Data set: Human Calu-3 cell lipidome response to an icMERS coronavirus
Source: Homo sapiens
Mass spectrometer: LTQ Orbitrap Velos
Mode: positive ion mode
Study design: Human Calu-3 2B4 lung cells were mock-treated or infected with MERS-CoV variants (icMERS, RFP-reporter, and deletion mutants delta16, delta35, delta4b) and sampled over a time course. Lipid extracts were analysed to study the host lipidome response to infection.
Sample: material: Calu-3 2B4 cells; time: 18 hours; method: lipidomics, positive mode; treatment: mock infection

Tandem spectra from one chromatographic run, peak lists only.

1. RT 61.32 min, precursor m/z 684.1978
[429.0884, 5]
[401.9846, 5]
[400.9842, 19]
[360.0287, 10]
[359.0283, 47]
[356.0703, 7]
[355.0697, 29]
[342.0181, 22]
[341.0175, 100]
[324.9865, 9]
[299.0614, 11]
[285.0096, 22]
[281.0511, 24]
[266.9990, 22]
[239.0950, 10]
[225.0427, 29]
[223.0638, 6]
[222.0849, 6]
[221.0844, 50]
[207.0322, 19]
[149.0448, 37]
[147.0656, 20]

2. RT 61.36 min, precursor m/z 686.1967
[431.0854, 42]
[430.0881, 18]
[429.0879, 20]
[402.9814, 20]
[361.0254, 45]
[360.0282, 26]
[359.0274, 42]
[357.0667, 53]
[356.0696, 30]
[355.0689, 49]
[343.0146, 100]
[342.0174, 55]
[341.0168, 92]
[285.0090, 14]
[281.0505, 19]
[225.0426, 27]
[223.0794, 19]
[222.0844, 15]
[221.0839, 57]
[207.0318, 18]
[149.0444, 37]
[147.0653, 21]

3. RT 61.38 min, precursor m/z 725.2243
[708.5284, 6]
[707.6475, 36]
[706.6343, 20]
[682.6357, 33]
[681.5359, 67]
[669.5768, 7]
[668.5627, 5]
[667.4652, 6]
[666.6254, 33]
[665.6594, 5]
[627.6056, 22]
[626.8163, 7]
[601.6535, 16]
[600.6165, 23]
[584.5466, 6]
[579.6633, 6]
[578.7261, 7]
[386.3685, 9]
[365.3052, 36]
[364.2982, 100]
[362.3684, 20]
[361.3875, 22]

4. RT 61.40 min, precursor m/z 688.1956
[433.0833, 22]
[432.0857, 20]
[431.0852, 36]
[363.0239, 20]
[362.0254, 21]
[361.0251, 52]
[360.0280, 18]
[359.0612, 22]
[358.0671, 24]
[357.0664, 54]
[356.0695, 22]
[355.0687, 24]
[345.0125, 38]
[344.0148, 41]
[343.0146, 100]
[342.0174, 38]
[341.0169, 36]
[225.0430, 18]
[223.0800, 33]
[222.0842, 19]
[221.0838, 38]
[149.0446, 30]

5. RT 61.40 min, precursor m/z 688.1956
[433.0815, 82]
[432.1102, 62]
[431.1198, 100]
[430.1331, 28]
[429.1400, 16]
[359.0705, 10]
[358.0500, 11]
[357.1011, 21]
[356.0901, 8]
[355.0694, 6]
[344.9985, 7]
[343.9917, 7]
[343.0173, 17]
[342.0458, 6]
[341.0191, 5]

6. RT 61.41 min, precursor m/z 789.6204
[771.8244, 5]
[604.6785, 4]
[322.3808, 4]
[185.0122, 14]
[184.0179, 100]

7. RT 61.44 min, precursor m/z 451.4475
[397.4687, 100]
[377.4475, 15]
[359.4424, 5]

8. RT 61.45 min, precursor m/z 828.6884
[785.5439, 33]
[705.5779, 5]
[687.5667, 31]
[665.5850, 6]
[648.6267, 7]
[489.2365, 15]
[473.2990, 4]
[463.2208, 5]
[335.3299, 10]
[184.0728, 100]
[176.9918, 3]
[164.0080, 34]
[145.9975, 5]
[120.9657, 25]

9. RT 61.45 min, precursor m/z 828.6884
[828.6966, 8]
[810.7769, 4]
[785.6353, 100]
[705.6393, 9]
[687.6447, 18]
[666.7314, 77]
[629.5769, 4]
[468.3735, 3]
[442.3522, 7]
[183.9892, 6]

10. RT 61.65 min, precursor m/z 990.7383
[973.8097, 13]
[972.8666, 100]
[955.5445, 5]
[946.7838, 7]
[934.7906, 6]
[932.8033, 20]
[930.8529, 49]
[928.8179, 6]
[850.6881, 8]
[828.8679, 6]
[822.7772, 8]
[810.7893, 22]
[796.7998, 16]
[780.6375, 9]
[775.7454, 6]
[756.9161, 5]
[666.6465, 6]
[659.6588, 8]
[648.7786, 39]
[606.5261, 9]
[467.5554, 6]
[408.2930, 8]

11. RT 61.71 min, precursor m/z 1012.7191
[1012.7236, 100]
[851.6759, 7]
[850.6715, 15]

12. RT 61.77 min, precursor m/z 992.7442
[975.8755, 53]
[974.8427, 100]
[957.8509, 10]
[956.7787, 17]
[934.5443, 20]
[933.7968, 41]
[932.7939, 37]
[931.8004, 12]
[918.9316, 9]
[916.8358, 15]
[852.7057, 10]
[826.6320, 9]
[813.8617, 9]
[813.0143, 9]
[810.6884, 14]
[796.7830, 10]
[789.6060, 9]
[668.6555, 17]
[663.5782, 9]
[650.7328, 10]
[631.7695, 12]
[309.2698, 12]

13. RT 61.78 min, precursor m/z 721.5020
[704.7168, 4]
[703.7043, 10]
[661.6893, 3]
[580.6402, 12]
[185.0067, 12]
[184.0221, 100]

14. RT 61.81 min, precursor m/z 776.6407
[652.7251, 17]
[186.0204, 4]
[185.0240, 22]
[184.0389, 100]

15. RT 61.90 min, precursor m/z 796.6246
[796.6167, 7]
[738.5449, 7]
[737.5442, 55]
[655.5619, 9]
[634.6125, 3]
[633.5802, 8]
[618.6172, 7]
[616.6017, 16]
[613.5520, 13]
[604.6017, 4]
[592.5734, 3]
[591.5698, 27]
[370.3669, 3]
[282.2784, 9]
[264.2680, 100]
[252.2680, 19]
[250.2523, 9]
[184.0729, 30]
[164.0080, 9]
[146.9815, 31]
[120.9658, 5]

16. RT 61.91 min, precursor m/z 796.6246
[753.6060, 7]
[737.6393, 100]
[736.8182, 6]
[655.7352, 5]
[634.6982, 26]
[618.7134, 7]
[616.7311, 62]
[604.7034, 3]

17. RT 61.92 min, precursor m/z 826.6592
[767.6384, 5]
[725.5786, 4]
[685.7150, 30]
[627.7546, 11]
[184.9536, 8]
[183.9853, 100]

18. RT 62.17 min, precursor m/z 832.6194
[814.6708, 18]
[691.6270, 4]
[474.4271, 100]
[472.3981, 11]
[446.3832, 36]
[420.3375, 4]
[387.3230, 8]
[359.2706, 14]

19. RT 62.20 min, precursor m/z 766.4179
[723.5268, 40]
[707.4969, 21]
[668.4722, 25]
[625.5628, 10]
[603.5743, 14]
[441.2383, 8]
[323.3494, 9]
[322.3465, 8]
[321.3145, 9]
[307.2986, 4]
[295.3180, 9]
[294.3148, 15]
[279.2675, 7]
[185.0765, 6]
[184.0727, 100]
[164.0078, 42]
[146.9814, 26]
[145.9974, 5]
[121.1010, 5]
[120.9656, 26]
[97.1003, 4]
[95.0850, 5]

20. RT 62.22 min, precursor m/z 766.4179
[748.6891, 4]
[723.6326, 100]
[707.5847, 61]
[668.5862, 26]
[643.6696, 4]
[641.7018, 5]
[625.5991, 21]
[428.3333, 4]
[406.4281, 5]
[183.9915, 7]

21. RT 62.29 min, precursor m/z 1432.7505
[1415.1433, 100]
[1414.3005, 25]
[1410.8754, 42]
[1373.3325, 55]
[1360.0325, 25]
[1358.3776, 28]
[1220.9231, 31]
[1216.0570, 31]
[1160.9072, 84]
[1139.8401, 23]
[1045.5913, 28]
[958.8713, 31]
[839.6873, 27]
[838.7094, 89]
[837.7520, 72]
[812.6699, 40]
[808.7766, 36]
[796.8560, 85]
[768.7507, 31]
[726.1304, 37]
[711.6718, 39]
[656.5504, 29]

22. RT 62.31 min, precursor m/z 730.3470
[730.3493, 56]
[392.2910, 17]
[367.3189, 16]
[339.2885, 100]
[294.3162, 6]
[265.2522, 3]
[184.0730, 6]

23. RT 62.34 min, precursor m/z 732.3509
[732.3521, 100]
[184.0728, 82]

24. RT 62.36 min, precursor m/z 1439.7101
[1422.3656, 58]
[1421.4016, 51]
[1405.3120, 40]
[1397.4955, 31]
[1380.2781, 45]
[1352.8903, 51]
[1308.2101, 20]
[1299.2882, 20]
[1271.1348, 42]
[1226.9496, 28]
[1193.3328, 41]
[1074.9005, 40]
[1059.6412, 27]
[981.1124, 22]
[926.9833, 20]
[868.8746, 23]
[838.5310, 31]
[832.6486, 26]
[817.0302, 100]
[815.8168, 24]
[769.7776, 24]
[531.4991, 19]

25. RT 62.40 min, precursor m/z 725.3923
[708.3958, 37]
[707.4991, 9]
[351.3995, 100]
[340.0560, 25]
[333.4132, 28]

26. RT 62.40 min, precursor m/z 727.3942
[710.3383, 95]
[709.2620, 9]
[708.6188, 5]
[668.6158, 4]
[353.3835, 62]
[352.4079, 47]
[351.3459, 100]
[350.1309, 4]
[342.0021, 23]
[341.0610, 7]
[340.0665, 23]
[334.3990, 8]
[333.4153, 25]
[265.3032, 3]
[249.3053, 4]
[237.2405, 7]
[235.2585, 4]

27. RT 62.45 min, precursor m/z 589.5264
[572.5118, 20]
[571.5490, 100]
[553.5298, 8]
[547.5692, 5]
[545.5567, 3]
[533.7281, 5]
[532.4548, 4]
[531.4886, 14]
[530.3663, 4]
[529.4386, 13]
[515.5033, 4]
[461.6671, 3]
[421.3704, 4]
[307.3443, 18]
[289.2005, 4]
[279.2463, 4]
[193.1339, 3]

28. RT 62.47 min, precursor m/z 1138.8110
[1120.9791, 4]
[976.6693, 37]
[814.7493, 19]
[652.6790, 100]
[634.6810, 18]

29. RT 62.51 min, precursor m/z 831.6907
[831.7023, 13]
[813.7024, 38]
[788.5953, 48]
[787.6129, 5]
[708.6579, 4]
[690.6715, 8]
[669.7089, 23]
[668.7253, 4]
[183.9556, 100]

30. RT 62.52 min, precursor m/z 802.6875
[784.7626, 12]
[783.7563, 4]
[759.6077, 9]
[661.6645, 10]
[184.9875, 13]
[183.9991, 100]

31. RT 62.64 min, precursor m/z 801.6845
[783.7441, 13]
[660.6994, 29]
[184.9980, 3]
[184.0243, 100]

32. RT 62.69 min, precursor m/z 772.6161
[754.7733, 4]
[729.6003, 4]
[713.6672, 9]
[712.6721, 19]
[631.7053, 27]
[504.4501, 7]
[393.4462, 4]
[184.0215, 100]

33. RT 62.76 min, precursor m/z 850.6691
[850.6716, 100]
[185.0766, 1]
[184.0730, 28]

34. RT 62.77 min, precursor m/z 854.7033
[795.6040, 67]
[794.6034, 6]
[671.6123, 100]
[670.6075, 14]
[185.0764, 7]
[184.0728, 49]

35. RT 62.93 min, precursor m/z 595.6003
[577.6490, 10]
[576.7060, 8]
[329.3321, 10]
[328.3607, 27]
[327.3532, 16]
[312.3041, 7]
[311.3125, 45]
[310.3513, 100]
[309.3830, 58]

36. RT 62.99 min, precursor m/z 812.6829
[753.5974, 5]
[752.6104, 7]
[650.6632, 26]
[649.6964, 44]
[648.7195, 10]
[634.6568, 6]
[633.6491, 11]
[632.6660, 59]
[631.7470, 100]
[630.7513, 22]
[619.7173, 5]
[264.2427, 4]

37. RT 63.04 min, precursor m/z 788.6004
[732.3369, 8]
[731.3173, 5]
[647.6638, 53]
[603.6040, 11]
[184.0050, 100]

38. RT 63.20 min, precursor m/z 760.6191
[742.6861, 19]
[741.6989, 6]
[619.6441, 100]
[422.3558, 23]
[421.3605, 41]
[420.3792, 25]
[397.3828, 5]
[396.3950, 8]
[395.3913, 4]
[394.3244, 11]
[393.3321, 22]
[392.3639, 15]
[369.3415, 4]
[368.3557, 6]
[367.3420, 4]
[366.2797, 9]
[365.3032, 19]
[364.2945, 16]
[341.3048, 4]
[340.3181, 8]
[339.3292, 6]
[184.0309, 39]

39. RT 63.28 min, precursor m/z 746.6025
[728.7644, 4]
[703.6111, 4]
[605.6025, 48]
[184.0080, 100]

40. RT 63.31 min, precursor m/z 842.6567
[824.8463, 15]
[799.6232, 3]
[784.6961, 9]
[783.7339, 11]
[782.8824, 5]
[657.6937, 10]
[184.9392, 6]
[184.0189, 100]

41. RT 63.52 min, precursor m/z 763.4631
[322.0134, 11]
[283.0472, 4]
[186.0771, 5]
[185.0765, 13]
[184.0727, 100]
[146.9814, 3]
[124.9995, 3]
[109.1007, 5]
[97.1006, 4]
[95.0850, 7]

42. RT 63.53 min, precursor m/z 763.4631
[746.4845, 17]
[745.7967, 10]
[744.6668, 6]
[665.6376, 13]
[639.6492, 9]
[622.7095, 14]
[621.6902, 26]
[620.6912, 7]
[578.6760, 9]
[508.1619, 10]
[507.1811, 11]
[506.1926, 11]
[432.1385, 6]
[407.4302, 100]
[389.4033, 48]
[322.0123, 23]
[283.9932, 8]
[283.0044, 9]
[282.0704, 7]
[281.0207, 6]
[185.0105, 7]
[183.9988, 51]

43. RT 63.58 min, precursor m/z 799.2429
[781.8668, 11]
[780.8796, 10]
[755.6913, 5]
[740.6417, 26]
[739.6689, 100]
[738.7271, 11]
[658.8041, 5]
[657.8478, 12]
[618.8199, 4]
[616.8219, 3]
[615.7350, 6]
[184.0191, 52]

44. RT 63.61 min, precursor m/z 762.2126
[621.6256, 9]
[620.6532, 100]
[619.6601, 8]
[507.1140, 40]
[506.1431, 33]
[505.1496, 48]
[504.1605, 12]
[433.0826, 17]
[432.0765, 15]
[431.0965, 28]
[430.1250, 10]
[429.1780, 6]
[357.1388, 9]
[342.9822, 8]
[301.0580, 7]
[285.0723, 11]
[284.0031, 14]
[282.9993, 49]
[282.0230, 26]
[281.0149, 35]
[184.9877, 10]
[183.9978, 68]

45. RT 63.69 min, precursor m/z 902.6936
[884.8293, 8]
[883.8442, 4]
[843.6422, 13]
[842.6718, 25]
[841.9199, 4]
[761.6978, 22]
[592.4994, 7]
[183.9694, 100]

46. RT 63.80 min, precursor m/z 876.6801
[817.6913, 10]
[816.6796, 15]
[735.7104, 100]
[691.7071, 5]
[184.0080, 43]

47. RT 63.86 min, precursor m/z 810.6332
[792.6870, 17]
[766.6425, 4]
[751.6127, 47]
[750.6264, 9]
[669.6744, 60]
[648.7149, 5]
[630.6714, 11]
[627.6239, 5]
[474.4145, 100]
[472.4272, 18]
[450.4138, 8]
[449.4172, 16]
[448.4220, 10]
[446.3759, 8]
[419.3983, 7]
[418.3563, 6]
[392.3214, 14]
[390.2907, 5]
[337.2960, 13]

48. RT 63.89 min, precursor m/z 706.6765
[580.3607, 10]
[579.3570, 4]
[454.2207, 8]
[453.2173, 6]
[327.0768, 3]
[185.0764, 3]
[184.0727, 100]

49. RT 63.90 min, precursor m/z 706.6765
[689.7709, 9]
[688.6896, 26]
[648.7454, 19]
[646.6802, 4]
[630.6737, 15]
[607.6918, 7]
[581.4351, 7]
[580.3945, 100]
[579.4169, 31]
[565.6051, 7]
[454.2360, 8]
[453.2921, 3]
[183.9734, 71]

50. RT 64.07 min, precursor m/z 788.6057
[647.7048, 13]
[646.7367, 4]
[603.6165, 15]
[183.9897, 100]

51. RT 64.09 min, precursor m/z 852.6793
[809.6633, 12]
[808.6674, 5]
[793.6672, 100]
[792.6908, 62]
[791.6512, 3]
[711.7155, 54]
[710.8401, 3]
[669.7698, 5]
[183.9910, 56]

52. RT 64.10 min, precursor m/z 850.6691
[850.6649, 40]
[807.5862, 11]
[792.5938, 26]
[791.5909, 100]
[710.6127, 6]
[709.6094, 24]
[688.6312, 4]
[687.6270, 13]
[668.6024, 4]
[667.5991, 21]
[646.6211, 7]
[645.6165, 29]
[184.0730, 87]
[164.0082, 24]
[146.9816, 22]
[120.9659, 7]

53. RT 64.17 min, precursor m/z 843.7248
[826.7716, 13]
[785.7061, 4]
[659.6700, 5]
[184.9189, 12]
[183.9502, 100]

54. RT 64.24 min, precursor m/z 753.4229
[736.2648, 34]
[392.3215, 4]
[379.3693, 100]
[361.3994, 37]
[340.0182, 23]

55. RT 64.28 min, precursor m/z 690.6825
[674.4440, 3]
[673.6716, 37]
[672.7432, 87]
[671.8555, 4]
[655.7764, 6]
[654.6623, 7]
[647.7919, 4]
[645.9951, 4]
[634.7026, 4]
[632.7231, 36]
[631.6411, 5]
[630.6910, 6]
[579.4957, 51]
[565.4328, 100]
[549.6984, 8]
[545.6403, 4]
[453.3934, 11]
[369.3377, 3]
[327.2310, 4]
[265.2270, 4]
[254.9612, 3]
[184.0273, 25]

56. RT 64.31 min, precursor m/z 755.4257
[738.4805, 53]
[737.2566, 10]
[736.0316, 3]
[696.5922, 4]
[392.4523, 3]
[380.4462, 44]
[379.4086, 100]
[378.3876, 4]
[362.4283, 16]
[361.4053, 26]
[342.1640, 13]
[341.0318, 8]
[340.0674, 15]

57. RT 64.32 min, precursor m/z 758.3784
[740.7637, 35]
[739.8853, 7]
[698.5471, 10]
[617.7225, 7]
[503.3135, 7]
[446.3758, 6]
[429.1414, 5]
[420.3986, 100]
[395.3752, 15]
[392.3375, 73]
[367.4206, 24]
[364.3327, 48]
[339.2960, 17]
[281.0491, 4]
[184.0466, 29]

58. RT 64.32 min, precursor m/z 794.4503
[751.5594, 8]
[735.5270, 10]
[589.5549, 3]
[264.2678, 4]
[184.0728, 100]
[164.0080, 9]
[146.9815, 16]
[120.9658, 8]

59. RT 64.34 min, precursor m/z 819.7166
[801.7642, 14]
[186.0035, 11]
[184.9964, 29]
[184.0114, 100]

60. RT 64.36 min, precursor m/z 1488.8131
[1471.1267, 100]
[1446.7018, 59]
[1374.4819, 21]
[1337.0420, 13]
[1315.3915, 16]
[1263.3325, 39]
[1261.0498, 19]
[1218.0594, 26]
[1208.8839, 22]
[1204.3845, 49]
[1189.8633, 15]
[1141.8870, 20]
[1127.8132, 27]
[956.2987, 13]
[928.9982, 37]
[924.6882, 16]
[875.8129, 14]
[852.9545, 12]
[850.5350, 34]
[740.8778, 29]
[604.7778, 25]
[586.3459, 14]

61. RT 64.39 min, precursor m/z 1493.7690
[1476.1290, 67]
[1475.2183, 26]
[1434.2068, 15]
[1377.7242, 19]
[1350.3698, 22]
[1348.0516, 13]
[1153.8457, 12]
[1130.9237, 22]
[919.4404, 12]
[897.6113, 23]
[895.6279, 16]
[893.7294, 34]
[891.6049, 100]
[877.5369, 40]
[873.7501, 30]
[852.6256, 31]
[847.8591, 37]
[802.7501, 13]
[734.5465, 16]
[721.4720, 14]
[625.8386, 18]
[603.7224, 13]

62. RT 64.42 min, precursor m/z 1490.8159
[1473.3682, 14]
[1472.4612, 29]
[1417.2338, 18]
[1402.9133, 13]
[1210.8086, 58]
[1209.8846, 28]
[1198.3503, 16]
[1046.0341, 23]
[955.7854, 19]
[902.7428, 13]
[901.9305, 12]
[900.4526, 56]
[899.4792, 38]
[896.1575, 11]
[880.6958, 11]
[878.5911, 9]
[875.6520, 14]
[874.5743, 97]
[873.5049, 100]
[847.7585, 11]
[754.5411, 15]
[637.4987, 12]

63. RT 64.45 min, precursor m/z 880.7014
[880.7104, 29]
[186.0772, 7]
[185.0764, 21]
[184.0728, 100]
[124.9995, 4]
